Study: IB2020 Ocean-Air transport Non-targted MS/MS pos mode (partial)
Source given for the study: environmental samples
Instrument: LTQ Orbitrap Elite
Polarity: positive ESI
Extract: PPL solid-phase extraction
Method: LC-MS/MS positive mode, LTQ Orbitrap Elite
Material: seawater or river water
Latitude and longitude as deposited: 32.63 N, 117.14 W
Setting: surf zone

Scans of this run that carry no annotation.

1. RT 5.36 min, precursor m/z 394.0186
181.0408,97.3%  182.0488,8.4%  194.0487,67.7%  195.0565,10.7%  206.0487,7.2%  227.0462,15.1%  234.0797,58.8%  248.0954,51.4%  249.1032,100.0%  250.1108,20.0%  264.0901,17.3%  266.1059,22.7%  281.0928,12.3%  376.0074,50.0%  376.1740,7.1%  394.0176,87.8%

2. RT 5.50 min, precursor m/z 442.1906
388.2020,10.9%  424.1788,100.0%  442.1884,32.6%

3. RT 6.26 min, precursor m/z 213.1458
157.1004,7.9%  169.1001,2.9%  171.0797,3.6%  171.1160,6.1%  185.0952,10.9%  185.1318,7.8%  195.1160,3.3%  213.1454,100.0%

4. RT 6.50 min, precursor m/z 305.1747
151.0748,10.7%  163.0744,4.3%  173.0955,17.0%  189.1267,4.0%  201.1262,5.5%  203.1064,7.7%  205.1213,4.9%  227.1420,6.9%  229.1219,5.7%  231.0996,4.6%  241.1572,7.0%  245.1158,7.8%  245.1525,18.2%  247.1318,9.6%  259.1301,4.9%  259.1686,13.2%  263.1631,10.1%  269.1525,8.2%  277.1785,4.2%  287.1283,6.0%  287.1636,32.3%  305.1755,100.0%

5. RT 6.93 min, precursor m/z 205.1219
85.0282,1.4%  107.0853,1.0%  119.0850,1.5%  121.0646,1.3%  121.1005,2.1%  131.0847,1.8%  135.0799,1.4%  145.0647,1.0%  145.1005,5.1%  147.0803,1.1%  149.0589,2.0%  149.0960,1.2%  159.0795,2.1%  159.1162,5.5%  161.0949,1.7%  163.0747,2.1%  163.1112,6.8%  177.0903,2.2%  177.1265,3.5%  187.0739,2.0%  187.1111,4.7%  205.1198,100.0%

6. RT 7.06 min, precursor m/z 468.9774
169.0124,5.2%  174.0668,11.6%  175.0746,4.9%  186.0154,1.8%  300.9703,1.0%  324.0613,0.6%  326.9503,1.0%  342.0720,1.2%  468.9758,100.0%

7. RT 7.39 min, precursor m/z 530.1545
214.1580,100.0%  341.0016,72.7%  530.1521,42.5%

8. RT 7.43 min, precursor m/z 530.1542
140.1429,6.1%  214.1581,100.0%  341.0017,70.7%  530.1511,44.7%

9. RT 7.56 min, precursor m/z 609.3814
50.9194,2.7%  103.8922,3.1%  133.1013,3.3%  135.0423,3.3%  163.1111,3.0%  183.1170,3.3%  184.0738,5.1%  199.1140,3.1%  203.1065,3.3%  212.0618,2.8%  214.0442,3.2%  289.0707,3.1%  313.1773,2.8%  318.9281,3.1%  354.3109,3.0%  411.1286,2.8%  472.5251,3.2%  609.3850,100.0%

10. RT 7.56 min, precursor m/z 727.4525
60.9628,3.2%  88.9268,3.7%  88.9331,4.4%  172.9270,4.0%  184.0736,10.9%  190.9240,4.4%  200.7635,3.8%  267.1758,4.3%  323.1637,4.6%  476.4152,4.0%  709.4322,13.6%  727.4520,100.0%

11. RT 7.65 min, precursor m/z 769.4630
184.0725,3.6%  673.4094,2.8%  691.4274,10.6%  692.4222,3.6%  709.4378,49.9%  710.4420,15.5%  751.4575,4.5%  752.4340,3.2%  769.4601,100.0%

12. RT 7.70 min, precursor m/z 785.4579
127.1222,2.6%  179.0246,2.2%  190.8627,2.3%  219.9366,2.2%  458.0757,2.4%  580.5262,2.4%  631.6328,2.9%  691.8624,2.3%  707.4066,3.8%  720.3133,2.3%  725.4374,14.3%  767.4263,4.4%  785.4562,100.0%

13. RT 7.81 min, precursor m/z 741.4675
75.0005,2.0%  81.1004,2.2%  116.8441,3.1%  141.9349,1.9%  184.9324,2.1%  194.2258,2.0%  233.9277,1.9%  308.2211,4.8%  410.2681,2.1%  457.8685,2.1%  489.5956,1.9%  515.3391,2.3%  539.2330,1.9%  557.8728,2.1%  596.6671,2.4%  663.4371,2.8%  664.4412,4.1%  677.1679,2.7%  681.4407,9.0%  682.4476,17.5%  724.4495,5.3%  741.4654,100.0%

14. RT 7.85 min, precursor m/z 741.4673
84.9679,1.0%  104.1237,1.0%  107.8761,0.9%  135.1170,1.0%  144.0431,1.0%  153.9847,0.9%  157.9359,0.8%  162.1632,0.9%  238.8071,1.0%  249.1977,0.9%  303.7267,1.1%  547.5995,1.3%  629.2996,1.0%  663.4297,2.5%  681.4456,13.2%  682.4370,2.3%  741.4657,100.0%

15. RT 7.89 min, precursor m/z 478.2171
112.1114,100.0%  238.2157,8.1%  332.2940,4.6%  350.3039,47.9%  478.2169,11.4%

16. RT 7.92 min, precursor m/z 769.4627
79.1026,4.6%  90.0568,4.5%  147.0802,5.7%  152.9717,5.2%  181.0845,5.0%  184.0726,11.5%  185.0775,4.8%  192.9788,4.7%  230.2467,7.5%  256.2688,4.7%  265.7258,4.9%  336.3001,6.0%  350.2914,5.3%  389.0287,5.1%  691.4205,5.9%  709.4337,30.2%  769.4630,100.0%

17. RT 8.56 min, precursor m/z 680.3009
156.1012,43.9%  157.1049,11.9%  196.1316,8.3%  236.1629,5.3%  264.1936,5.5%  282.2050,14.4%  283.2083,9.6%  292.1906,5.9%  310.2000,25.2%  311.2038,20.2%  322.2358,5.4%  461.3418,9.6%  479.3535,17.2%  516.3658,10.2%  517.3690,37.5%  534.3760,26.8%  535.3796,100.0%  552.3872,13.9%  553.3904,55.4%  607.2698,6.4%  663.2908,20.8%  680.2923,8.9%

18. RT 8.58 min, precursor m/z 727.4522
184.0730,4.8%  405.2728,7.1%  513.3372,7.0%  677.4115,20.8%  695.4228,100.0%  696.4318,4.4%  727.4549,25.8%

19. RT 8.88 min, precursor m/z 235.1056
111.0532,19.7%  151.0385,50.6%  152.0418,2.7%  235.1054,100.0%

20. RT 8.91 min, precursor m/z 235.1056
111.0530,17.1%  151.0384,46.8%  235.1052,100.0%

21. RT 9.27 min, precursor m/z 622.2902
156.1013,5.0%  432.2642,4.6%  488.2886,6.3%  506.3009,20.1%  524.3115,100.0%  525.3146,18.2%  586.2651,4.0%  604.2781,9.7%  622.2877,30.9%

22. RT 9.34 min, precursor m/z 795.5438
104.1064,1.9%  132.1014,0.7%  184.0731,2.2%  214.2187,0.8%  795.5403,100.0%

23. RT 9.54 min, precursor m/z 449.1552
403.1217,18.2%  408.1260,13.6%  421.1324,71.9%  426.1375,100.0%  444.1483,79.4%  449.1555,26.7%

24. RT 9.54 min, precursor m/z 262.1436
242.0712,0.9%  262.1429,100.0%

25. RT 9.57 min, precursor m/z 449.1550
136.9990,5.1%  155.0099,8.8%  313.2727,7.1%  383.0972,4.3%  393.0453,6.3%  403.1222,22.1%  408.1263,12.0%  421.1324,81.9%  426.1376,100.0%  444.1484,88.5%  449.1523,29.0%

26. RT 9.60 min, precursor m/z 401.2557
95.0854,53.6%  101.0957,48.4%  107.0854,64.9%  109.1012,40.4%  119.0856,47.7%  121.1010,100.0%  133.1012,48.7%  143.0099,36.1%  145.1009,54.0%  149.0958,48.9%  151.0747,55.7%  159.1169,50.3%  199.0735,36.0%  200.0759,85.3%  201.0776,78.6%  215.1433,56.4%  249.1275,36.9%  273.1842,47.8%  289.1577,43.4%  365.2084,51.9%  383.2164,54.7%  383.2592,77.0%

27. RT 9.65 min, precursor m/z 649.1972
91.0536,4.2%  104.1061,5.4%  139.0721,10.7%  155.0671,12.2%  184.0728,16.9%  197.1139,5.3%  213.1089,9.2%  237.1096,5.6%  255.1547,5.6%  271.1500,7.7%  371.2364,6.6%  387.2330,5.7%  429.2808,28.4%  485.3051,14.4%  487.3228,100.0%  521.2793,4.5%  557.1923,11.4%  649.1954,88.9%

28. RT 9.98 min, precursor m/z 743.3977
333.1654,1.1%  433.2180,2.0%  687.3297,2.0%  688.3258,0.7%  743.3945,100.0%

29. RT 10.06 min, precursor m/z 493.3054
457.3270,100.0%  458.3304,24.8%  493.3031,33.2%

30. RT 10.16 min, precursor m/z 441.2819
441.2809,100.0%

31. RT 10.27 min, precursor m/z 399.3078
142.9379,0.6%  399.3067,100.0%

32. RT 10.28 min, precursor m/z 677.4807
184.0725,13.6%  677.4780,100.0%

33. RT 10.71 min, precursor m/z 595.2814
78.0474,0.9%  81.9462,1.0%  87.1085,0.9%  90.9533,0.9%  91.0608,0.9%  107.0842,1.7%  120.0029,1.0%  121.0998,0.9%  127.9640,1.1%  149.8122,0.9%  196.0962,1.0%  219.1732,1.9%  238.9648,0.9%  286.2577,0.9%  309.2975,1.0%  533.2501,1.1%  534.2464,1.7%  535.2576,15.1%  539.2057,1.1%  574.7087,1.0%  591.5779,1.0%  595.2786,100.0%

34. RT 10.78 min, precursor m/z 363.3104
362.0695,6.1%  362.1524,0.5%  362.2471,0.9%  363.0782,100.0%  363.1606,2.9%

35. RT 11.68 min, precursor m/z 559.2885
217.1190,0.7%  365.3013,15.1%  385.1781,1.1%  439.3392,2.9%  479.3269,0.6%  559.2874,100.0%

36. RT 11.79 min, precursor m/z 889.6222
689.4371,0.7%  889.6179,100.0%

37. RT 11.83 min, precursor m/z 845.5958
845.5916,100.0%  845.7275,3.1%  845.7927,3.0%

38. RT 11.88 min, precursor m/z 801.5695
801.5660,100.0%

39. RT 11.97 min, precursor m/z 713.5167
513.3378,0.5%  713.5138,100.0%

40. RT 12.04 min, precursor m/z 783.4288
270.9847,11.1%  273.1789,8.4%  329.0260,4.6%  555.2183,100.0%  556.2215,21.7%  783.4257,46.1%

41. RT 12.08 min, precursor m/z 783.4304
270.9850,10.7%  273.1790,8.8%  329.0261,4.4%  555.2185,100.0%  556.2220,22.3%  783.4259,47.9%

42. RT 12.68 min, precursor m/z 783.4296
270.9837,8.2%  273.1790,11.6%  285.2394,7.8%  286.2454,4.9%  555.2183,100.0%  783.4255,51.2%

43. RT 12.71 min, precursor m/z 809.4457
270.9854,17.0%  273.1805,8.4%  288.9960,4.7%  299.1949,9.8%  329.0281,9.3%  555.2179,100.0%  581.2344,85.1%  809.4409,82.8%

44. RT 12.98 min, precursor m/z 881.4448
270.9846,27.8%  288.9951,5.7%  321.1792,12.7%  323.1937,17.0%  329.0258,17.1%  603.2178,100.0%  604.2224,11.5%  605.2332,75.9%  606.2347,7.5%  881.4396,78.6%

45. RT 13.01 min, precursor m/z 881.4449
270.9847,28.8%  321.1783,12.7%  323.1944,16.8%  329.0261,16.3%  603.2180,100.0%  604.2222,23.3%  605.2339,66.8%  606.2361,19.8%  881.4409,68.4%

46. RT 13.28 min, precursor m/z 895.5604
539.2391,40.8%  540.2428,100.0%  541.2457,75.0%

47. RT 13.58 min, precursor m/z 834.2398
91.0568,27.8%  149.0439,17.3%  167.0549,57.3%  221.0832,13.2%  225.0419,25.0%  239.0941,85.9%  240.0942,24.1%  241.0906,21.3%  285.0080,22.4%  299.0605,100.0%  300.0618,34.7%  301.0581,45.1%  303.0179,12.2%  344.9707,12.2%  355.0686,77.4%  356.0692,41.4%  357.0668,57.6%  359.0268,38.1%  360.0268,24.4%  361.0250,27.8%  373.0789,13.8%  375.0774,13.7%

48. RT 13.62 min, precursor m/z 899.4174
62.0544,5.3%  68.0449,5.9%  128.8586,8.3%  172.9277,6.0%  175.9966,5.8%  176.0120,5.8%  555.2184,66.6%  603.2175,44.3%  629.6696,6.9%  687.1241,8.7%  716.8001,6.5%  751.1047,6.4%  775.5917,6.4%  831.4260,100.0%

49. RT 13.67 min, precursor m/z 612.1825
91.0568,39.6%  114.0727,14.1%  149.0441,8.9%  167.0548,28.9%  221.0837,10.0%  239.0941,58.4%  240.0948,19.8%  241.0910,25.3%  285.0084,20.4%  287.0095,14.6%  299.0607,40.0%  300.0610,19.2%  301.0578,31.2%  303.0193,13.1%  305.0170,11.2%  355.0686,60.7%  356.0693,39.4%  357.0665,100.0%  373.0783,11.0%  375.0772,18.7%  417.0335,10.8%  420.9912,19.8%

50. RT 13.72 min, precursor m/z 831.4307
270.9849,19.1%  273.1799,8.5%  321.1791,11.5%  329.0261,11.0%  555.2188,100.0%  556.2252,10.9%  603.2189,67.9%  604.2231,8.3%  831.4265,80.9%

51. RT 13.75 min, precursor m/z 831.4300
270.9848,18.6%  273.1791,10.0%  321.1784,12.5%  329.0268,10.2%  555.2182,100.0%  556.2234,8.2%  603.2173,70.2%  604.2238,9.0%  831.4257,77.1%

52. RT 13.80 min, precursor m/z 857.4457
270.9850,10.6%  329.0269,7.0%  347.1948,10.2%  555.2184,100.0%  581.2286,4.2%  629.2346,19.8%  857.4420,43.6%

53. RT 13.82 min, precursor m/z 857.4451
270.9851,13.8%  273.1799,4.2%  329.0275,5.7%  347.1942,11.4%  555.2183,100.0%  629.2336,20.2%  857.4412,41.1%
